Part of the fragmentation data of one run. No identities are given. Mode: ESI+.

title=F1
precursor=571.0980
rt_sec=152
(92.054,7)
(108.050,5)
(132.075,3)
(156.020,4)
(213.119,3)
(271.033,5)
(290.009,4)
(293.018,12)
(294.018,3)
(295.011,3)
(301.076,100)
(302.079,11)
(303.074,4)
(311.033,3)
(363.010,4)
(489.473,3)
(569.298,3)
(569.325,5)

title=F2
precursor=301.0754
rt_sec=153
(75.063,7)
(83.048,7)
(85.070,6)
(92.056,8)
(153.003,7)
(156.019,7)
(157.022,7)
(159.058,7)
(175.042,7)
(183.111,7)
(187.007,10)
(201.951,8)
(218.909,9)
(226.027,15)
(248.950,9)
(249.939,7)
(266.958,14)
(301.076,100)

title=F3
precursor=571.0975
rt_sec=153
(84.089,36)
(85.090,17)
(129.107,16)
(137.084,14)
(191.093,15)
(222.081,17)
(247.118,14)
(258.126,17)
(276.179,19)
(301.075,100)
(302.078,20)
(314.987,16)
(340.155,15)
(367.828,15)
(411.336,14)
(474.750,16)
(483.887,19)
(569.299,39)

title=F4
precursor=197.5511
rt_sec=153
(92.057,16)
(93.062,10)
(96.994,8)
(97.021,7)
(108.050,7)
(110.066,7)
(125.005,8)
(151.090,7)
(155.080,7)
(156.978,22)
(165.874,8)
(174.989,100)
(179.984,7)
(180.048,10)
(182.021,11)
(188.977,7)
(193.035,7)
(195.000,8)

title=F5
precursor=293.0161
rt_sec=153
(91.059,11)
(115.061,18)
(117.076,16)
(127.133,11)
(156.999,19)
(165.075,12)
(178.080,21)
(179.087,19)
(191.089,46)
(202.079,18)
(203.092,20)
(205.106,38)
(215.089,98)
(216.098,100)
(218.116,11)
(229.103,15)
(231.118,53)
(276.177,31)

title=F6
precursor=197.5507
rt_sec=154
(80.057,15)
(84.088,11)
(85.071,11)
(92.057,9)
(97.016,15)
(108.050,17)
(123.996,10)
(125.006,11)
(130.993,11)
(135.951,12)
(142.075,11)
(158.029,10)
(171.989,9)
(174.987,100)
(176.009,12)
(176.988,17)
(180.049,11)
(192.995,29)

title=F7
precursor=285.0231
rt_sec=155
(80.057,11)
(92.056,100)
(93.060,5)
(108.050,82)
(109.054,5)
(110.065,22)
(111.068,1)
(120.061,4)
(130.022,9)
(132.018,1)
(156.016,26)
(157.019,2)
(285.023,5)

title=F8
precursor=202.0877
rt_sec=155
(74.939,89)
(76.936,31)
(80.056,16)
(92.057,100)
(107.066,12)
(108.051,87)
(113.033,14)
(120.058,12)
(148.088,13)
(156.016,12)
(157.025,17)
(167.969,17)
(176.112,23)
(176.987,11)
(185.980,36)
(189.009,33)
(191.046,12)
(202.090,30)

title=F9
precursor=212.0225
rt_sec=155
(74.937,74)
(84.966,100)
(92.057,74)
(108.051,95)
(110.068,25)
(138.998,29)
(142.989,42)
(148.938,17)
(156.017,40)
(157.024,17)
(169.999,15)
(185.978,32)
(186.999,17)
(187.974,17)
(194.992,21)
(203.945,23)
(203.988,72)
(204.953,15)

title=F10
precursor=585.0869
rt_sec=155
(84.091,5)
(86.103,6)
(92.055,11)
(108.051,11)
(145.065,5)
(156.017,12)
(216.078,6)
(250.013,4)
(285.025,5)
(301.074,100)
(302.079,24)
(302.240,4)
(303.071,8)
(307.004,21)
(358.990,7)
(377.002,8)
(379.003,5)
(582.321,5)

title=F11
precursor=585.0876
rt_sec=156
(84.087,11)
(97.072,11)
(108.053,15)
(110.075,10)
(156.012,10)
(212.101,9)
(243.109,9)
(250.013,10)
(301.073,100)
(302.079,26)
(306.999,9)
(368.905,10)
(371.933,8)
(429.828,10)
(447.761,10)
(543.142,11)
(582.821,12)
(583.333,14)

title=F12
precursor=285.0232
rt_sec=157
(80.057,13)
(92.056,100)
(93.059,6)
(108.050,79)
(109.053,6)
(110.066,26)
(111.070,2)
(120.061,4)
(130.021,9)
(132.018,2)
(156.016,21)
(157.020,1)
(285.025,5)

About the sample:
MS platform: impact
Sample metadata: material: standard mix: sulfamethazine, sulfadimethoxine, sulfachloropyridazine, coumarin-314, sulfamethizole, amitriptyline; method: aqueous extract, LC-MS positive; run type: standard
Study: Leishmania major ear infection Apr 2017
Keywords: cutaneous leishmaniasis, ear
MassIVE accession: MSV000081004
